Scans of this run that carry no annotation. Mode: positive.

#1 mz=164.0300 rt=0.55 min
82.0137,5 100.0243,29 105.0216,13 105.0332,6 107.0005,3
117.0214,2 118.0349,11 123.0319,6 123.0402,3 133.0162,4
133.0340,3 134.0354,2 135.0318,100 136.0352,7 146.0294,3
153.0424,38 154.0460,3 158.0482,3 164.0301,13

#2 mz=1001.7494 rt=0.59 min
80.9478,9 90.9768,21 96.9218,57 98.9189,14 106.9508,16
112.8958,100 114.8931,47 122.9247,27 158.9634,8 174.9384,9
216.9225,18 218.9206,5 224.8660,4 226.9517,11 232.8964,42
234.8936,10 242.9250,9 248.8696,5 282.8232,5 340.7810,3
392.7947,4 418.7975,3

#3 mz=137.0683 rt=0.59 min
62.9820,41 63.9915,2 76.8721,3 88.9975,6 96.9218,7
103.1191,3 104.9923,100 119.0082,6 137.0685,53

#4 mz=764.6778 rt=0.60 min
80.9480,4 96.9218,39 98.9191,13 112.8957,100 114.8931,38
116.8915,4 172.8510,2 180.9037,3 230.8082,3 254.8235,2
256.8203,8 260.8430,3 272.7942,10 286.7715,8 288.7686,10
296.8199,2 302.8289,8 318.8020,14 320.8013,10 376.7616,4
378.7594,5 745.3139,2

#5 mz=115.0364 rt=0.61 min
55.8998,7 58.0655,44 87.0918,19 115.0367,100

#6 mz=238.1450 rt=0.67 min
72.9371,4 89.9400,4 90.9475,8 107.9504,6 116.9635,4
125.9610,6 131.9501,5 133.9659,6 145.9660,10 146.9742,4
149.9610,11 151.9766,15 162.9892,3 163.9765,22 164.9845,71
165.9925,4 177.9922,100 179.9717,5 189.9920,3 190.9999,9
206.9948,9 208.0029,7

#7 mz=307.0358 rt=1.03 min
135.0230,4 153.0342,3 173.0389,8 188.0501,10 204.0447,3
209.0600,100 214.0031,3 214.9630,8 214.9905,8 232.0392,12
232.9737,9 232.9999,10 270.0551,3

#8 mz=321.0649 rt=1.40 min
131.0017,3 149.0120,8 154.9818,2 164.9853,2 172.9930,3
199.0079,17 209.0597,2 211.0080,11 221.0104,4 228.0227,7
228.9674,47 229.0183,100 246.9790,61 269.9960,2

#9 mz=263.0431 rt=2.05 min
114.0552,2 131.0016,7 149.0121,13 153.0072,2 164.9846,12
170.9968,10 189.0069,100 207.0174,54 212.0226,3 245.0338,18
263.0443,29

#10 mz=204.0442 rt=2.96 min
97.0077,3 121.9578,9 133.0076,5 139.9819,4 145.0075,30
151.0180,9 162.0301,3 163.0179,100 181.0286,45

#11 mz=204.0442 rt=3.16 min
97.0074,3 121.9577,13 125.0023,3 133.0078,4 135.0229,2
139.9819,4 145.0075,33 151.0182,9 162.0310,3 163.0179,100
181.0286,44 186.0343,3 204.0445,2

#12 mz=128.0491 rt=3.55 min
56.9651,17 62.0021,2 74.9754,3 75.0097,12 84.0149,100
93.0202,93 96.0246,3 128.0495,22

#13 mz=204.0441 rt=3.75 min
97.0074,2 121.9578,17 125.0026,2 133.0076,5 139.9682,2
139.9819,4 145.0075,33 148.0757,6 151.0182,9 158.0598,3
162.0303,4 163.0179,100 181.0285,43 186.0333,3 204.0442,2

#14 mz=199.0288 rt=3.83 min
74.0964,11 78.9971,3 97.0076,8 100.0756,3 106.9919,51
115.9642,8 125.0025,100 126.9552,2 128.9510,6 130.0083,5
146.9617,3 148.0185,6 158.0029,81 176.0133,34

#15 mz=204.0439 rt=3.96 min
97.0073,3 121.9578,19 133.0076,5 139.9698,3 139.9820,5
145.0075,34 151.0181,10 162.0307,3 163.0178,100 181.0285,46
186.0337,3 204.0438,2

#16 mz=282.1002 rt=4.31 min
84.9596,19 102.9705,3 186.9802,3 199.0390,36 200.0415,3
208.1302,10 209.2239,2 217.0496,100 218.0531,15 235.0596,12
235.1122,4 236.8576,2 240.0661,5 241.0750,23 259.0851,51
277.0958,13

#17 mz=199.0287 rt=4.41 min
74.0964,11 78.9969,3 97.0074,10 100.0754,3 106.9919,54
115.9641,12 125.0025,100 128.9506,4 130.0078,5 133.9752,3
146.9612,2 148.0183,7 158.0028,79 176.0133,35

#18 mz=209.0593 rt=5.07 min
84.9597,100 85.9630,2 102.9702,14 117.9596,4 120.9807,3
123.0232,16 125.9534,5 125.9862,31 126.9896,2 133.0076,7
135.0232,65 143.9968,27 147.0232,3 153.0338,23 158.0393,2
161.0389,9 162.0073,3 167.0125,4 173.0388,36 191.0493,7
209.0599,85

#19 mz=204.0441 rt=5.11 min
97.0074,2 121.9579,42 133.0075,5 139.9688,7 139.9819,5
145.0076,35 151.0179,8 162.0309,5 163.0177,100 181.0286,50
186.0334,3 192.1161,10 204.0442,3

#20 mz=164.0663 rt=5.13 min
82.0138,19 100.0243,100 105.0335,6 115.0866,18 118.0349,31
121.9578,7 123.0401,13 123.9548,5 131.0017,4 132.0497,2
141.0506,6 149.0121,8 164.0695,3

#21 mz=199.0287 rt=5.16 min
74.0964,11 74.9310,2 78.9969,4 97.0076,9 100.0756,4
106.9919,54 115.9641,26 125.0025,100 128.9508,10 130.0079,7
133.9751,6 135.9453,3 146.9613,5 148.0186,9 158.0029,87
158.1538,3 158.9616,4 176.0134,34

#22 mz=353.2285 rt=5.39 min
81.0701,5 104.9681,4 133.1021,6 149.0136,5 199.0384,32
217.0496,100 235.0610,7 240.0663,8 284.1539,7 306.9042,7
353.2277,50

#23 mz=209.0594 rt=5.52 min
84.9597,100 85.9631,2 102.9702,14 117.9597,5 120.9808,3
123.0232,8 125.9537,5 125.9862,33 126.9895,2 133.0075,4
135.0232,32 135.9698,2 143.9968,29 153.0338,13 161.0389,5
162.0074,3 167.0127,3 173.0389,20 191.0498,5 209.0599,42

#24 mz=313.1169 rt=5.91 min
84.9597,14 86.0965,4 199.0390,43 217.0496,100 235.0599,11
240.0643,9

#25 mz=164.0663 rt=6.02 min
82.0137,21 100.0243,100 105.0334,6 115.0866,24 118.0348,33
121.9577,5 123.0402,16 123.9549,3 131.0016,4 132.0493,3
141.0509,6 149.0121,11 164.0687,2

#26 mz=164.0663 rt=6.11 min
82.0137,20 100.0242,100 105.0335,5 115.0865,24 118.0348,32
121.9579,6 123.0401,15 123.9547,3 131.0015,4 132.0492,3
141.0507,6 149.0120,10 164.0687,2

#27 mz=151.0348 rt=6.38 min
82.0138,10 87.0042,9 88.0042,40 88.0757,4 95.0855,4
96.0207,10 97.0094,22 100.0243,33 105.0032,9 105.0260,4
108.0562,43 109.9586,11 110.0085,8 111.0202,35 113.0709,48
115.9643,10 118.0349,12 119.0634,100 128.0192,62 133.9747,9
138.9800,10 151.0369,9

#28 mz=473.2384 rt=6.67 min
80.9478,100 82.9449,7 415.2814,2 435.2481,2 437.2634,21
449.2582,5

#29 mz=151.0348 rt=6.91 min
78.9992,7 87.0041,18 88.0042,61 96.0206,14 97.0095,46
100.0242,27 105.0258,9 108.0563,38 109.9586,7 110.0200,9
110.0583,6 111.0202,60 113.0709,38 113.9637,9 115.9643,16
118.0350,10 119.0363,11 119.0635,100 128.0192,33 133.9745,10
138.9801,10 146.0295,6

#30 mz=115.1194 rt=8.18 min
56.0498,13 58.0654,100 87.0917,63

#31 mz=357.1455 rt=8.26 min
52.0257,22 80.9477,37 113.0708,100 309.1417,28 334.6696,27
357.1443,40

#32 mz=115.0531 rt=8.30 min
56.0498,13 58.0654,100 87.0917,64

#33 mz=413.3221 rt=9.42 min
70.9753,2 306.6951,2 371.1618,17 372.1665,11 413.3239,100

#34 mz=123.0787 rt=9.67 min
81.0447,4 82.0525,100 123.0789,6

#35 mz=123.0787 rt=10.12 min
81.0447,5 82.0525,100 95.0602,2 123.0788,5

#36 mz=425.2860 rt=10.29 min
343.1315,7 348.9501,3 357.1451,14 425.2861,100

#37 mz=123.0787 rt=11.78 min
54.0342,2 81.0447,3 82.0525,100 95.0604,3 123.0790,7

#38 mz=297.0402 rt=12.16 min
113.0709,86 170.0246,17 171.0211,18 173.0772,8 183.0618,7
187.0163,12 189.0322,9 201.0719,100 214.0150,13 214.9739,23
215.0111,39 219.0824,10 224.0880,10 228.0195,68 229.0273,8
230.0351,11 232.0264,12 232.9274,22 232.9845,17 233.0214,16
250.9381,14 274.0247,29

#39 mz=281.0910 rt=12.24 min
84.9597,18 102.9701,3 189.0545,3 199.0388,40 217.0494,100
235.0599,11 240.0653,13

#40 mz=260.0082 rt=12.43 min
85.0763,2 113.0709,100 114.0788,23 149.0121,4 170.9853,4
173.0010,5 173.0232,6 177.0075,7 187.0163,5 188.0242,16
191.0120,5 207.8753,2 208.0136,6 225.8860,4

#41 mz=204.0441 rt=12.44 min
97.0076,2 111.9683,2 112.9667,2 113.9637,4 121.9578,41
133.0078,5 139.9681,8 139.9820,3 145.0076,34 151.0182,7
162.0307,2 162.9843,2 163.0180,100 181.0287,45 186.0344,4
192.1162,11 204.0446,4

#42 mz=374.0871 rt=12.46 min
113.0709,100 114.0788,31 115.0866,3 187.0164,86 188.0242,46
200.0250,3 202.0033,16 204.0195,4 205.0268,28 208.0143,10
214.0028,4 215.0117,3 220.0143,4 222.0302,4 228.0430,5
247.8695,3 248.0459,10 253.8804,19 260.0092,63 279.8969,12
284.0937,14 300.9950,3

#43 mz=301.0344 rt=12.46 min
113.0709,100 114.0789,26 115.9792,4 170.9852,4 187.0164,22
188.0242,28 200.0245,3 202.0030,6 205.0269,7 208.0141,6
211.0402,2 214.0040,4 220.0140,3 235.8705,3 236.8780,3
253.8807,4 254.8882,5 260.0089,14

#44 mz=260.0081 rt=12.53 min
113.0709,100 114.0788,22 115.9794,4 149.0124,6 172.9525,2
173.0005,4 173.0235,4 177.0072,11 187.0162,7 188.0240,20
191.0117,5 202.0033,5 208.0138,5

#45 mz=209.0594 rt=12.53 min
84.9597,100 102.9702,16 117.9595,18 120.9806,4 123.0232,8
125.9537,4 125.9862,33 126.9562,6 126.9719,17 133.0075,4
135.0232,29 135.9700,5 140.9512,8 143.9967,30 144.9676,4
144.9821,6 153.0337,10 162.0071,3 167.0126,3 173.0389,17
191.0491,3 209.0599,41

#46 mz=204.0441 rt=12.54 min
97.0078,2 111.9682,3 113.9637,3 121.9578,30 133.0075,4
139.9682,5 139.9819,4 145.0076,35 151.0182,9 163.0180,100
181.0287,42 186.0343,4 192.1160,7 204.0449,3

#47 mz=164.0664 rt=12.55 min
82.0137,20 100.0243,100 105.0335,5 115.0866,16 118.0349,33
121.9578,6 123.0402,15 123.9548,5 131.0016,3 132.0493,2
140.9725,2 141.0509,5 149.0121,8

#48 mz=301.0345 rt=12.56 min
113.0709,100 114.0789,27 115.9794,3 170.9851,5 187.0164,27
188.0242,31 190.0036,3 197.8908,3 200.0244,3 202.0035,8
205.0269,9 208.0139,8 214.0033,6 215.0111,3 215.9013,2
220.0138,5 228.0426,3 235.8701,3 236.8776,6 253.8796,5
254.8879,7 260.0087,15

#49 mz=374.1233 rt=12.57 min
113.0709,86 114.0789,23 115.9793,4 187.0165,100 188.0242,29
190.0031,4 200.0240,8 202.0044,16 204.0190,8 205.0271,33
208.0142,7 215.0106,4 222.0289,14 228.0429,7 248.0458,13
253.8805,45 260.0086,47 268.0626,4 276.8960,9 279.8953,25
284.0927,22 300.9978,4

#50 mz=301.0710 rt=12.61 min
113.0709,100 114.0789,27 115.9793,4 170.9855,5 187.0164,31
188.0242,25 190.0039,3 197.8906,5 200.0242,3 202.0038,8
205.0270,11 208.0140,6 214.0035,5 215.0112,3 215.9011,3
220.0135,4 226.8924,2 228.0432,3 236.8777,7 253.8798,8
254.8873,11 260.0092,14

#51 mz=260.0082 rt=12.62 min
113.0709,100 114.0788,23 115.9788,2 149.0122,8 170.9847,4
173.0007,5 173.0230,2 177.0070,9 187.0166,8 188.0238,22
191.0123,7 208.0139,5

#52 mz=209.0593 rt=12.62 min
84.9597,100 102.9702,15 117.9594,13 120.9806,3 123.0231,9
125.9538,4 125.9862,31 126.9557,8 126.9718,11 133.0077,4
135.0232,37 135.9699,4 140.9512,5 143.9968,29 144.9672,4
144.9813,5 153.0338,14 161.0387,4 167.0125,3 173.0388,20
191.0492,4 209.0599,49

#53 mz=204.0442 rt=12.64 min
97.0075,3 111.9680,3 113.9637,5 121.9577,27 133.0076,4
139.9682,5 139.9819,6 145.0076,38 151.0182,10 160.0565,2
162.0306,2 163.0180,100 181.0286,47 186.0339,4 192.1158,7
204.0448,3

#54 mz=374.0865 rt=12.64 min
113.0709,71 114.0790,21 187.0164,75 188.0243,30 197.8904,5
200.0244,8 202.0036,14 204.0192,8 205.0271,28 208.0143,5
215.9008,4 220.0144,4 222.0294,8 235.8700,10 236.8783,9
248.0444,10 253.8807,100 254.8871,9 260.0090,41 276.8966,18
279.8961,57 284.0929,16

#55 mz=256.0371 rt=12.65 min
85.0761,5 113.0709,88 170.0248,2 171.0215,100 173.0009,5
187.0163,68 189.0320,59 191.0109,2 205.0270,18 212.0482,10
214.0273,2 215.0111,65 228.0423,3 233.0217,34 256.0376,5

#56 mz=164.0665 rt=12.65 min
82.0137,18 100.0243,100 105.0334,4 115.0866,15 118.0348,34
121.9578,7 123.0401,15 123.9549,4 131.0015,3 132.0493,2
141.0506,6 149.0121,7

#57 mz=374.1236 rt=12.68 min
113.0709,52 114.0790,12 187.0164,53 188.0242,21 200.0246,4
202.0034,8 205.0267,19 215.0118,5 215.9008,5 222.0294,7
225.8859,5 229.0263,5 235.8706,14 236.8775,8 248.0446,8
253.8804,100 254.8875,12 260.0090,29 264.9092,6 276.8959,14
279.8960,59 284.0931,10

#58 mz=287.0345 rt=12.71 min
113.0711,2 204.9825,44 222.8985,3 222.9930,100 246.0090,10

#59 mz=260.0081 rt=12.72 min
113.0709,100 114.0789,21 149.0125,7 170.9853,3 173.0008,6
177.0070,9 187.0166,7 188.0243,19 191.0114,5 202.0029,3
208.0138,4

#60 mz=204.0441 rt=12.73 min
111.9683,7 113.0706,3 113.9637,8 121.9576,25 129.9789,3
131.9743,3 133.0073,4 139.9681,4 139.9819,9 145.0075,30
151.0181,9 151.0518,2 160.0568,6 162.0304,2 163.0179,100
181.0285,45 186.0343,3 192.1162,4 204.0448,3

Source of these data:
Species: Pan troglodytes
Instrument: Q Exactive
Study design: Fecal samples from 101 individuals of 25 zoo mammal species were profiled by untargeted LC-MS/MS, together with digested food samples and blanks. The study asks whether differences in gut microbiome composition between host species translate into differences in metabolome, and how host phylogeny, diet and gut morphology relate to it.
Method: LC-MS/MS, Q Exactive, DDA
Extract: 50% methanol
Material: feces
Title: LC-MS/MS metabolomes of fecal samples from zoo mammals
